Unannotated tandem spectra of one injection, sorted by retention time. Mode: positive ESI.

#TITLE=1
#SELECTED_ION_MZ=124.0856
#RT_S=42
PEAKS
84.0488 [10]
97.0135 [8]
119.0182 [13]
124.0857 [100]

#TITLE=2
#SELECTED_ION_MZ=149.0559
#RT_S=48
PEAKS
80.9925 [4]
105.0321 [20]
106.0307 [9]
122.0179 [4]
130.0843 [6]
132.0008 [5]
136.9926 [4]
138.9923 [4]
146.0273 [10]
149.0589 [100]

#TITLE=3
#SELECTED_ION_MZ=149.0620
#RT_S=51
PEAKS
97.9889 [3]
99.0017 [7]
105.0331 [20]
121.0643 [3]
130.0291 [4]
130.9649 [4]
131.9991 [3]
134.0784 [3]
138.0022 [4]
149.0591 [100]

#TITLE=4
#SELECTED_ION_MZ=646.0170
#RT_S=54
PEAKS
267.0882 [6]
330.8170 [6]
337.1121 [11]
472.3592 [6]
499.8436 [8]
522.7994 [7]
610.3328 [5]
626.9246 [6]
642.3180 [7]
644.0128 [100]

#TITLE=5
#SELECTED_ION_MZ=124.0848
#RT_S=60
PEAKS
81.0550 [5]
84.9597 [22]
85.0301 [9]
96.0472 [7]
119.0210 [7]
124.0860 [100]

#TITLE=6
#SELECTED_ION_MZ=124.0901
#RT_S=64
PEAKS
102.9669 [55]
105.0208 [97]
113.9587 [50]
122.0397 [100]

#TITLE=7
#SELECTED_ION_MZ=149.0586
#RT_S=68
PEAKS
98.9789 [5]
105.0322 [27]
105.9631 [7]
122.0129 [8]
122.0527 [5]
137.9815 [8]
149.0587 [100]

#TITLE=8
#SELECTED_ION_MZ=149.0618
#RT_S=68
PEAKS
88.9539 [5]
95.0513 [4]
104.9904 [10]
105.0353 [18]
106.0893 [5]
106.9699 [9]
122.0161 [8]
130.0147 [10]
132.0073 [5]
149.0586 [100]

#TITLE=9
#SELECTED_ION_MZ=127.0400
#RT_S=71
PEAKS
84.0400 [3]
84.9587 [13]
102.9698 [30]
114.0214 [4]
127.0382 [100]

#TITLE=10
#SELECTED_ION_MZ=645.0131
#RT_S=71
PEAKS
233.0801 [47]
349.8334 [48]
426.9655 [59]
439.7360 [59]
450.0844 [67]
456.9814 [52]
462.1402 [47]
492.0092 [97]
526.8779 [52]
622.0480 [100]

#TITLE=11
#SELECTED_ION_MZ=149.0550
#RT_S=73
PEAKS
89.0577 [46]
104.0084 [28]
105.0091 [43]
105.0324 [100]
121.0280 [38]
122.0229 [84]
131.9982 [48]
138.0308 [54]
146.0062 [41]

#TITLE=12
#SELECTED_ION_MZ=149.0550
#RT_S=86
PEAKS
95.0489 [5]
105.0326 [17]
106.0495 [5]
107.0240 [6]
117.0269 [8]
130.0117 [8]
130.0830 [5]
131.9748 [5]
138.0309 [5]
149.0587 [100]

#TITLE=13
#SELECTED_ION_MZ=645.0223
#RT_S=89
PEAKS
132.9922 [100]
183.0259 [50]
242.0639 [50]
357.9918 [59]
358.8393 [65]
384.8764 [52]
415.9357 [50]
464.7651 [57]
546.8539 [72]
595.0130 [70]

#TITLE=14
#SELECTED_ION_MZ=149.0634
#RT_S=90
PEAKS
90.9778 [7]
98.0176 [7]
99.0013 [6]
100.0105 [10]
105.0295 [11]
109.0771 [9]
114.0254 [7]
118.0049 [8]
131.9820 [6]
149.0604 [100]

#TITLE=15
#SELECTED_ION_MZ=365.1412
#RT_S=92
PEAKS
87.0375 [9]
128.9908 [12]
153.0615 [9]
180.9827 [8]
207.0944 [9]
285.0483 [8]
337.2074 [12]
339.2156 [8]
355.2195 [10]
365.1377 [100]

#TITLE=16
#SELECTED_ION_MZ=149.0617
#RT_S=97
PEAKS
91.0541 [6]
105.0366 [5]
115.9999 [6]
132.0026 [7]
141.0250 [8]
149.0592 [100]

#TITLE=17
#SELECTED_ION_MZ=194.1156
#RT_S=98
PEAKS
126.9726 [4]
135.0442 [16]
149.0246 [4]
168.0240 [4]
168.9458 [5]
170.9763 [7]
171.0340 [5]
175.1499 [7]
188.9733 [8]
194.1177 [100]

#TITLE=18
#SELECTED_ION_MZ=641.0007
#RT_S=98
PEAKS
185.0422 [59]
248.0036 [59]
393.9493 [70]
468.9857 [61]
473.9163 [64]
491.2160 [95]
500.8027 [55]
517.8892 [66]
546.4616 [64]
602.0095 [100]

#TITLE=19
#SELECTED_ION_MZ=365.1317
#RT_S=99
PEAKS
182.9938 [55]
193.9781 [71]
231.0226 [55]
231.8986 [89]
258.3101 [74]
263.0876 [100]
264.9283 [53]
289.0254 [55]
295.9614 [55]
353.1877 [66]

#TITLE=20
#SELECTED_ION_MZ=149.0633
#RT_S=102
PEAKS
85.9474 [4]
105.0339 [14]
117.0126 [5]
125.9881 [5]
126.9934 [4]
135.0396 [4]
139.0179 [5]
139.0449 [4]
149.0601 [100]

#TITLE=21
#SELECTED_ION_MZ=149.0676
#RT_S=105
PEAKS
89.9306 [17]
99.0022 [23]
102.0897 [21]
105.0306 [100]
108.9981 [20]
112.0406 [24]
122.0209 [18]
125.0269 [19]
131.9977 [22]
137.0364 [20]

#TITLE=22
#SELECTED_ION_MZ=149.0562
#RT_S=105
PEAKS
99.0026 [5]
105.0341 [35]
106.0360 [7]
125.0009 [4]
130.0826 [14]
131.9835 [7]
132.0009 [5]
139.0226 [8]
146.0280 [6]
149.0596 [100]

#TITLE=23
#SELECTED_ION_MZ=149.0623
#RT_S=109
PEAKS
88.9826 [6]
105.0340 [19]
126.0139 [6]
126.9723 [6]
130.0155 [7]
130.0820 [6]
131.9858 [6]
132.0033 [9]
144.9873 [6]
149.0586 [100]

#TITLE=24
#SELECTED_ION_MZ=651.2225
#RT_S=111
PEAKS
230.8668 [9]
246.9221 [8]
255.9962 [8]
256.9723 [9]
319.8452 [9]
337.1044 [100]
338.1086 [38]
424.9341 [12]
430.1746 [9]
567.5575 [8]

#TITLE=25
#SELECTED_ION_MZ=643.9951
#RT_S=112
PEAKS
262.0449 [76]
285.0592 [67]
288.9323 [64]
329.9397 [91]
357.1256 [67]
427.2141 [88]
438.9260 [85]
447.9044 [67]
557.3154 [82]
640.9759 [100]

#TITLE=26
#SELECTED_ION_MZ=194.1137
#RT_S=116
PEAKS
101.0099 [65]
110.9523 [44]
131.0146 [44]
135.0439 [50]
136.0439 [54]
169.9769 [35]
170.9719 [31]
177.0160 [100]

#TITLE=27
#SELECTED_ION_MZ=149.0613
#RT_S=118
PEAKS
84.9640 [10]
105.0337 [11]
106.1427 [7]
114.0146 [12]
124.0279 [7]
129.9742 [7]
132.0052 [7]
132.0719 [7]
134.9976 [12]
149.0600 [100]

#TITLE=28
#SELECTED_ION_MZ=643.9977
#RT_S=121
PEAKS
215.0223 [46]
251.0032 [48]
305.0427 [51]
373.9088 [48]
537.3256 [46]
596.4286 [52]
607.3060 [48]
622.0306 [100]
627.3229 [52]
641.0195 [78]

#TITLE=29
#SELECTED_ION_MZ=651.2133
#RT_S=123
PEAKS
202.0945 [13]
314.3853 [8]
316.9097 [9]
337.0993 [100]
338.1152 [18]
394.9920 [10]
426.0170 [8]
553.4017 [10]
579.9261 [8]
592.5255 [8]

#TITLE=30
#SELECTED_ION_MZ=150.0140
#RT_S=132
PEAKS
105.0300 [23]
105.0463 [26]
111.0872 [15]
122.0180 [14]
130.9744 [19]
132.0021 [29]
137.0269 [14]
146.0388 [12]
150.0130 [100]

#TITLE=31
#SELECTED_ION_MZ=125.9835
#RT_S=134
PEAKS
84.0454 [9]
84.9598 [100]
102.9713 [22]
109.0297 [18]

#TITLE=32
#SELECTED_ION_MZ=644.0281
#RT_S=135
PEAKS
160.7981 [100]
187.0977 [51]
212.0478 [57]
226.9318 [62]
364.0850 [55]
386.0142 [55]
493.9060 [57]
547.4315 [66]
568.9497 [51]
641.0154 [94]

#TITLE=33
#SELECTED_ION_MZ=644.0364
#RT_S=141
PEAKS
191.9904 [68]
230.0244 [57]
289.9724 [64]
401.9705 [57]
410.9992 [66]
414.9026 [64]
479.8492 [100]
482.5453 [72]
541.8527 [68]
563.1748 [64]

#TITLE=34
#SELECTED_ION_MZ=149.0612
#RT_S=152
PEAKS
89.0603 [6]
95.0521 [12]
105.0319 [32]
106.9917 [5]
122.0186 [7]
122.8622 [12]
131.0707 [7]
149.0601 [100]

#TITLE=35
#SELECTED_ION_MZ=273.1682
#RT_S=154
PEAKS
124.0850 [8]
149.0695 [10]
159.0043 [7]
214.9171 [8]
218.9873 [10]
222.0958 [14]
230.1474 [8]
237.0825 [9]
266.1501 [10]
273.1675 [100]

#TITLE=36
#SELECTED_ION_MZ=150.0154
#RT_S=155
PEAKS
88.0175 [18]
99.0023 [11]
105.0326 [28]
117.0136 [8]
119.0202 [12]
122.0216 [8]
122.0594 [12]
132.0042 [12]
142.1583 [13]
150.0150 [100]

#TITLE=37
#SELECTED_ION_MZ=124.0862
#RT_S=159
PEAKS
80.0484 [10]
83.0600 [8]
114.0182 [8]
116.9765 [6]
124.0854 [100]

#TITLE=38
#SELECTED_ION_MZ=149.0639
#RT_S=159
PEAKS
105.0305 [17]
126.0326 [12]
126.9646 [8]
130.0029 [7]
132.0006 [9]
133.0742 [8]
134.9421 [7]
149.0621 [100]

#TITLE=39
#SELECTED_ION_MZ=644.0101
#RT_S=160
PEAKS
103.0376 [9]
139.1297 [11]
277.8905 [8]
301.0023 [9]
315.0310 [8]
522.9688 [10]
602.0298 [13]
608.3579 [8]
641.0066 [14]
644.0075 [100]

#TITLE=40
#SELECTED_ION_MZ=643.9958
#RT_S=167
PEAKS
172.9523 [62]
316.0118 [70]
383.1791 [100]
388.9326 [62]
401.8858 [95]
418.0287 [88]
508.7991 [68]
513.4685 [88]
531.0024 [92]
641.0051 [88]

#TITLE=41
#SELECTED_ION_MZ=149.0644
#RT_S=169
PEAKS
80.9906 [7]
105.0324 [23]
130.0887 [13]
147.0918 [7]
149.0609 [100]

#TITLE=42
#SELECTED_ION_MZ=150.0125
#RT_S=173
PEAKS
105.0296 [21]
122.0231 [11]
127.0192 [12]
128.0190 [9]
133.0468 [18]
140.9524 [16]
143.0766 [24]
147.0556 [19]
150.0134 [100]

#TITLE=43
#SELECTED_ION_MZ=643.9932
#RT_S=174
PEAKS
203.0376 [55]
276.9962 [55]
325.9495 [69]
357.0175 [55]
396.0037 [61]
411.5060 [53]
517.8708 [73]
576.4586 [59]
622.0100 [55]
641.0040 [100]

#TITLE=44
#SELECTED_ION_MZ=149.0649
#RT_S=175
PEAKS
105.0313 [100]
108.0326 [71]
122.0157 [60]
130.0104 [76]
131.9988 [51]
132.0321 [47]
138.0038 [51]

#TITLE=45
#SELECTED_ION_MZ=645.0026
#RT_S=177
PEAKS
168.9576 [22]
212.8957 [24]
337.1096 [24]
390.8883 [26]
440.4269 [28]
491.1464 [29]
511.8745 [27]
521.8845 [25]
580.8326 [25]
645.0023 [100]

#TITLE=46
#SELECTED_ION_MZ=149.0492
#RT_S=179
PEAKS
97.9837 [31]
105.0325 [100]
124.0198 [66]
125.0166 [50]
126.9734 [43]

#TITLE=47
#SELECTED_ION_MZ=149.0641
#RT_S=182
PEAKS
99.0823 [29]
105.0322 [100]

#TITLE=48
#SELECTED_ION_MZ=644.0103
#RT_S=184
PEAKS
173.1319 [9]
361.2807 [8]
390.9715 [8]
425.7464 [10]
427.4315 [9]
499.8876 [11]
517.8698 [9]
626.7524 [8]
641.0222 [8]
644.0065 [100]

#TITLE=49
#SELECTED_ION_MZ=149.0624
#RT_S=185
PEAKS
88.0380 [59]
104.0114 [69]
105.0336 [72]
120.0196 [69]
120.0434 [72]
133.0048 [41]
137.0074 [100]
143.9919 [72]
147.0520 [59]

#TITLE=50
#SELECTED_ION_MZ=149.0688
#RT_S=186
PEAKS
89.0577 [45]
103.0051 [68]
105.0316 [45]
106.0324 [81]
121.0322 [55]
130.0101 [100]
132.9561 [47]
139.9817 [51]

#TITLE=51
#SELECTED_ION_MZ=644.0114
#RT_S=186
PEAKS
207.1399 [9]
353.0663 [14]
364.9929 [8]
365.3500 [10]
413.9267 [9]
422.2630 [9]
450.8146 [8]
511.9827 [9]
622.0274 [8]
644.0127 [100]

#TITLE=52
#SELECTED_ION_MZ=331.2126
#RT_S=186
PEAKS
105.0337 [10]
143.8756 [7]
149.0596 [100]
210.9997 [7]
235.0379 [7]
247.0853 [7]
254.1179 [8]
276.9925 [8]
329.1945 [14]
331.2100 [62]

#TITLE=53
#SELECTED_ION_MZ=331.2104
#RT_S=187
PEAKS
123.1227 [8]
128.9497 [9]
149.0610 [68]
165.1139 [7]
187.0224 [8]
207.1303 [10]
215.9855 [7]
223.0249 [7]
329.1919 [17]
331.2088 [100]

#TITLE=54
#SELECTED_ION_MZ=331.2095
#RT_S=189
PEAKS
82.0272 [3]
149.0615 [48]
197.0101 [3]
229.1145 [4]
248.0330 [4]
253.0065 [3]
284.9411 [3]
301.1360 [3]
329.1949 [23]
331.2111 [100]

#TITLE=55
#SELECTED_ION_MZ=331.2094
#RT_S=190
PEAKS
99.0464 [3]
149.0593 [20]
178.9978 [2]
184.9090 [2]
200.0346 [2]
216.9992 [2]
260.0447 [3]
281.7291 [2]
329.1905 [4]
331.2100 [100]

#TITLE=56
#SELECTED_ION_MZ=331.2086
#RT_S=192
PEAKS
84.9593 [8]
140.0200 [4]
149.0591 [69]
214.0485 [6]
214.9166 [5]
264.0258 [5]
273.9930 [4]
329.0804 [7]
329.1900 [18]
331.2089 [100]

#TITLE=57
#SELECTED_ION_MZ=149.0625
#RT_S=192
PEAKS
105.0327 [19]
106.0355 [7]
117.0146 [7]
127.9734 [6]
131.9980 [4]
135.9712 [5]
149.0618 [100]

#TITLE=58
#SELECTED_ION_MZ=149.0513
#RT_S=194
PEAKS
105.0326 [100]
121.0720 [21]
122.0194 [25]
124.0330 [33]
137.0147 [40]

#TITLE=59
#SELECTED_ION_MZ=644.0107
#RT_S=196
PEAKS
355.0182 [8]
360.9652 [8]
363.4056 [8]
390.8752 [9]
456.8487 [8]
481.1985 [13]
501.1176 [11]
640.9902 [9]
641.1467 [11]
644.0137 [100]

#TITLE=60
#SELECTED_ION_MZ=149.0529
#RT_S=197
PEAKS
105.0316 [100]
108.0888 [53]
108.9899 [45]
120.0889 [35]
121.0771 [53]
122.0207 [38]
140.9508 [45]

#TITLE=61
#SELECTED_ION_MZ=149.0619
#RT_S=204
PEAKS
91.0517 [11]
101.8713 [5]
105.0320 [34]
122.0199 [8]
122.0577 [8]
135.0384 [7]
139.0002 [9]
144.8510 [5]
149.0585 [100]

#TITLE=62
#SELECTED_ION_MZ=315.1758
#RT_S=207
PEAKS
105.0335 [10]
149.0593 [100]
150.0081 [9]
150.0635 [15]
174.9876 [5]
212.0145 [6]
241.0930 [7]
262.9514 [7]
266.9174 [6]
291.1201 [7]

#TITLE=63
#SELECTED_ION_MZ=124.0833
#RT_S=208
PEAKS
84.0417 [11]
115.0676 [6]
124.0864 [100]

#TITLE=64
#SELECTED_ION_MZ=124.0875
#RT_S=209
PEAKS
108.0439 [7]
124.0864 [100]

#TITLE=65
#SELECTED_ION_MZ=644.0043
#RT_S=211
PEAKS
127.0471 [8]
229.0439 [7]
260.9886 [8]
330.2039 [8]
356.3347 [7]
536.9121 [8]
577.5522 [8]
641.0167 [9]
642.0114 [7]
644.0106 [100]

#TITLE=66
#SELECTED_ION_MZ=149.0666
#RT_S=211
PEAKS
88.9526 [43]
104.0086 [76]
104.9361 [59]
105.0332 [100]
123.0194 [62]
144.9805 [81]

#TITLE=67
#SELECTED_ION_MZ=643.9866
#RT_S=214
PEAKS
105.0295 [57]
157.1025 [53]
201.0434 [89]
255.1764 [64]
291.0474 [70]
310.9170 [55]
338.1116 [64]
428.8842 [53]
500.1248 [87]
622.0259 [100]

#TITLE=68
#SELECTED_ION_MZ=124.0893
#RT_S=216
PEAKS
84.0419 [5]
102.9743 [4]
124.0859 [100]

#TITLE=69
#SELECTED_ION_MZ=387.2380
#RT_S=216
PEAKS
99.0445 [8]
177.0172 [8]
225.0783 [8]
225.1615 [8]
293.0122 [11]
314.3576 [10]
321.9938 [9]
334.9461 [8]
363.9818 [9]
387.2351 [100]

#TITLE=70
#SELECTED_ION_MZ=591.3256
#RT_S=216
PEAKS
250.9496 [8]
269.1265 [9]
281.0070 [10]
282.8429 [10]
337.1140 [10]
343.1656 [100]
344.1714 [9]
468.2457 [12]
582.0073 [11]
588.4923 [9]

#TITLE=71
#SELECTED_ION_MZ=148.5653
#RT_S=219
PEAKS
91.0532 [57]
105.0345 [100]
121.0628 [43]
122.0178 [76]
130.0884 [62]
134.0247 [95]
136.0068 [86]

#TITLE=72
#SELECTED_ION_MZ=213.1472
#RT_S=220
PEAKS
125.9883 [9]
149.9329 [9]
154.0406 [7]
162.0023 [24]
166.9857 [6]
190.0031 [10]
194.0806 [7]
197.8068 [10]
207.0106 [7]
213.1465 [100]

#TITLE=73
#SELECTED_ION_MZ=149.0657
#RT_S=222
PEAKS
82.0180 [59]
105.0337 [100]
119.0344 [60]
146.0339 [60]

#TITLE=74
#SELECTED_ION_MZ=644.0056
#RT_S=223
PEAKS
98.0592 [11]
132.9288 [9]
136.0730 [15]
257.1061 [11]
401.0089 [10]
451.1849 [11]
487.1778 [10]
489.8162 [9]
556.4477 [10]
644.0115 [100]

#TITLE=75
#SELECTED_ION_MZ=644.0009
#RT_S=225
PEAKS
141.8346 [12]
162.0183 [7]
226.9597 [7]
250.9262 [14]
270.1375 [9]
337.0228 [7]
428.2563 [11]
570.0288 [7]
640.2661 [8]
644.0095 [100]

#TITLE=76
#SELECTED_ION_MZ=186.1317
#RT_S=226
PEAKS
79.0169 [8]
98.9847 [7]
102.9713 [11]
127.0923 [11]
145.1019 [10]
152.0319 [7]
159.0083 [11]
163.1148 [100]
181.1306 [22]
181.9490 [11]

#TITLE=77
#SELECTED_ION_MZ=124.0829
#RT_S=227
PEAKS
122.9594 [4]
123.0594 [8]
123.0913 [8]
124.0603 [5]
124.0874 [100]

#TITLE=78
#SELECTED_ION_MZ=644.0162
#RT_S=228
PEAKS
200.0372 [11]
337.1010 [8]
416.9616 [11]
531.0502 [9]
536.4905 [9]
537.4700 [11]
547.4167 [9]
547.5712 [12]
639.9578 [9]
644.0137 [100]

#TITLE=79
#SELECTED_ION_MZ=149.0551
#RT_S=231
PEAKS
105.0325 [100]
105.9659 [20]

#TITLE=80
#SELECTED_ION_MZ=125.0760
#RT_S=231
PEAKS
84.0426 [10]
84.9593 [100]
98.0712 [7]
102.9682 [17]
113.0154 [15]
120.9786 [9]

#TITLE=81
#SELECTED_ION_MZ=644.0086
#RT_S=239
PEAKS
125.0364 [8]
275.0631 [8]
372.9634 [7]
384.9906 [8]
459.9381 [7]
464.3446 [10]
494.1092 [10]
499.4387 [8]
593.1160 [9]
644.0121 [100]

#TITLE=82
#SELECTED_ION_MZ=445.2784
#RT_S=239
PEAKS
177.1106 [10]
228.0981 [9]
279.0315 [9]
301.8158 [9]
330.1029 [9]
370.4297 [9]
375.9926 [9]
404.1064 [9]
422.9004 [11]
445.2756 [100]

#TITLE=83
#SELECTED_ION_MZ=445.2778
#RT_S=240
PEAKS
123.1155 [14]
215.0293 [11]
237.0542 [10]
303.9787 [8]
335.0165 [9]
395.9749 [8]
414.8619 [9]
443.2404 [13]
443.3324 [15]
445.2780 [100]

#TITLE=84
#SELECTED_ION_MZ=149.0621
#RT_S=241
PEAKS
96.0154 [8]
105.0321 [9]
110.0627 [6]
114.0801 [7]
121.9981 [6]
125.0098 [8]
132.0026 [8]
132.0794 [6]
140.9468 [5]
149.0617 [100]

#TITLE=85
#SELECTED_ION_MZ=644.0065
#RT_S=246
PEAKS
140.0687 [57]
219.0186 [57]
329.9819 [70]
338.1166 [64]
353.0149 [61]
398.7884 [59]
471.0399 [59]
519.9517 [100]
522.0663 [61]
627.3958 [75]

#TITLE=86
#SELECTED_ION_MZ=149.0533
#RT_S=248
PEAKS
105.0330 [100]
105.0673 [34]
108.9867 [17]
120.9820 [18]
122.0196 [16]
123.0853 [14]
129.9580 [16]
130.0867 [47]

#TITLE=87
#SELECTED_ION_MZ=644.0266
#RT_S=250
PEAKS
140.9944 [100]
322.9461 [85]
327.2253 [80]
456.4341 [82]
457.7330 [74]
538.0326 [74]
542.7914 [77]
554.4684 [95]
591.7807 [87]
642.3221 [80]

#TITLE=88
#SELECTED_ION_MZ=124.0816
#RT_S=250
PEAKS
84.9567 [75]
91.0112 [100]

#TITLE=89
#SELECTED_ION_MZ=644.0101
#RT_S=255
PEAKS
158.9590 [7]
205.0522 [8]
216.9894 [7]
480.9654 [8]
502.2189 [7]
558.9791 [7]
593.9492 [8]
595.4993 [10]
641.0008 [10]
644.0112 [100]

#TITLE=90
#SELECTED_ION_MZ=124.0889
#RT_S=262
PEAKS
102.9727 [5]
124.0868 [100]

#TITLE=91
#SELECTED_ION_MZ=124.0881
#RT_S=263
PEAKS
82.0638 [6]
84.9575 [5]
87.9177 [5]
108.0566 [7]
112.0405 [4]
124.0866 [100]

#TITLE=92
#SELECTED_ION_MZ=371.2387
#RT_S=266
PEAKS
124.0736 [12]
199.9513 [8]
229.9217 [7]
245.9388 [7]
297.9882 [7]
338.2433 [12]
348.3029 [8]
349.0081 [10]
358.0100 [10]
371.2404 [100]

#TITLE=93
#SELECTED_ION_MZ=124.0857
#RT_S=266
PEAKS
99.9449 [6]
120.9856 [5]
124.0860 [100]

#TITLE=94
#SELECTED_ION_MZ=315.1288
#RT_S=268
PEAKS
102.1018 [9]
105.0333 [20]
136.0274 [6]
141.0545 [7]
149.0598 [100]
150.0626 [20]
196.0995 [6]
273.1432 [6]
297.1031 [8]
297.1479 [7]

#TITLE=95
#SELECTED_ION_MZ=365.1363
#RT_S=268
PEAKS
166.9413 [10]
205.0195 [9]
284.8654 [10]
286.1145 [11]
294.9644 [7]
318.9160 [8]
324.0242 [11]
331.9614 [9]
343.9922 [10]
365.1374 [100]

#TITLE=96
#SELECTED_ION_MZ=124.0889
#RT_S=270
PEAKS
82.0428 [4]
84.9609 [8]
102.9616 [5]
124.0868 [100]

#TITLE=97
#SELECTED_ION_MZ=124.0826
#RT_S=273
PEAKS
78.0288 [82]
80.0476 [93]
108.9378 [100]

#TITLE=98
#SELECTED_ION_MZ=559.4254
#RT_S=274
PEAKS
117.0904 [100]
175.1357 [38]
233.1715 [43]
291.2173 [70]
383.9113 [21]
493.0237 [21]
537.4824 [20]
541.3876 [41]
542.4048 [35]
559.4233 [38]

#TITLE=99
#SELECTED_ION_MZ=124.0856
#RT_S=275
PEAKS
83.0602 [6]
124.0868 [100]

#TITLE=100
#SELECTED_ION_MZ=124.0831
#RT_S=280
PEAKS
79.0526 [37]
82.0628 [45]
83.0592 [100]
120.0261 [58]

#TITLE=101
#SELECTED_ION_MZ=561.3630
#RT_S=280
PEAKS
104.0509 [10]
115.0808 [10]
246.8806 [9]
287.9497 [10]
337.0713 [9]
446.5010 [9]
492.0654 [10]
524.5855 [12]
559.2115 [9]
561.3704 [100]

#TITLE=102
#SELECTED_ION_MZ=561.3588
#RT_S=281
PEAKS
184.0967 [11]
199.9898 [8]
308.2614 [11]
335.3696 [8]
412.1011 [8]
415.0550 [11]
431.9482 [10]
466.9401 [9]
539.3510 [11]
561.3636 [100]

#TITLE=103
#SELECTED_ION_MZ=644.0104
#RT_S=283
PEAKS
123.0827 [8]
179.0398 [9]
192.8929 [11]
284.0186 [9]
289.9286 [9]
326.0800 [8]
333.1973 [8]
410.8244 [8]
621.0370 [10]
644.0087 [100]

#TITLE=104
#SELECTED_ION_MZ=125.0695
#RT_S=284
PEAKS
84.9599 [56]
97.0650 [29]
125.0724 [100]

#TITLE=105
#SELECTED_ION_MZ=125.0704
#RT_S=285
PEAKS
83.0600 [29]
84.9580 [27]
85.0608 [8]
102.9630 [17]
107.0612 [10]
108.0555 [9]
120.9760 [10]
121.0657 [15]
125.0701 [100]

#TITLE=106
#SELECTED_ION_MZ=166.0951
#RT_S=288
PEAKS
84.9579 [40]
108.0033 [6]
120.9825 [18]
124.0841 [32]
125.9834 [26]
143.9964 [8]
144.0436 [8]
147.0872 [7]
162.0404 [9]
166.0962 [100]

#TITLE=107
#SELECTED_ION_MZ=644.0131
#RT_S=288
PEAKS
134.9252 [7]
197.9841 [9]
278.9649 [10]
287.1670 [7]
305.8899 [9]
362.9320 [9]
537.0158 [7]
565.5126 [7]
622.0036 [7]
644.0091 [100]

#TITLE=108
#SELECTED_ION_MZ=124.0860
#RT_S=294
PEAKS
90.9487 [5]
124.0864 [100]

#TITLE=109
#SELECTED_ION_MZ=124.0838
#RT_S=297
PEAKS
84.0437 [6]
84.9575 [6]
95.0508 [7]
98.0156 [6]
106.0602 [4]
124.0867 [100]

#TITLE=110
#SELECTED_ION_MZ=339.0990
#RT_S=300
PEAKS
140.9897 [5]
143.9975 [4]
307.1327 [6]
308.1099 [5]
309.7452 [6]
316.0772 [6]
329.2723 [4]
331.2254 [4]
337.0419 [6]
337.1055 [100]

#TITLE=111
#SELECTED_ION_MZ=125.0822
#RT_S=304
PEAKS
84.0547 [20]
84.9573 [81]
91.1013 [43]
102.9673 [21]
125.0833 [100]

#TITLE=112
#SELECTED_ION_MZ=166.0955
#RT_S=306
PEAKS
83.0593 [6]
84.0467 [11]
84.9583 [20]
102.9676 [21]
103.0146 [11]
121.0295 [11]
121.0881 [12]
124.0863 [100]
126.0862 [6]
166.0951 [52]

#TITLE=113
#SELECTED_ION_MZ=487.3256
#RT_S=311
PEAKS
180.0931 [8]
224.0414 [7]
277.0090 [14]
281.9403 [8]
313.2766 [8]
344.9633 [7]
382.8155 [7]
445.2907 [15]
477.5833 [9]
487.3214 [100]

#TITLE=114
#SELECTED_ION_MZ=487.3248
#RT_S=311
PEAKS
177.0202 [8]
229.9202 [7]
274.1558 [7]
285.0669 [8]
347.7024 [7]
424.0150 [7]
440.2173 [10]
485.0672 [7]
485.2652 [10]
487.3282 [100]

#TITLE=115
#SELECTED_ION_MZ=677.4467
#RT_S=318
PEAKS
235.0588 [7]
246.0098 [9]
260.9278 [8]
267.0024 [7]
337.1194 [9]
339.1184 [7]
369.9876 [7]
524.9762 [7]
538.5182 [9]
677.4442 [100]

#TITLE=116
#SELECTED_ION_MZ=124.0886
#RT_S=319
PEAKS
83.0600 [2]
84.0502 [3]
84.9620 [4]
107.0599 [6]
124.0870 [100]

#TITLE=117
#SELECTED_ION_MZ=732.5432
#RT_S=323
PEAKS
117.0852 [34]
136.0094 [24]
175.1386 [45]
234.1817 [22]
347.8887 [25]
348.8992 [27]
399.3541 [23]
586.2642 [22]
716.5226 [23]
732.5418 [100]

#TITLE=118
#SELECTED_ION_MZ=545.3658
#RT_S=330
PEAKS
99.0780 [9]
152.0703 [7]
184.0630 [7]
227.0407 [7]
385.6564 [9]
413.0482 [8]
475.9612 [6]
489.5052 [9]
543.5588 [10]
545.3652 [100]

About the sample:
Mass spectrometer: impact
This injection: method: C18 reverse phase, ESI positive, Maxis Impact HD; run type: blank
Title: Malawi Legume Study
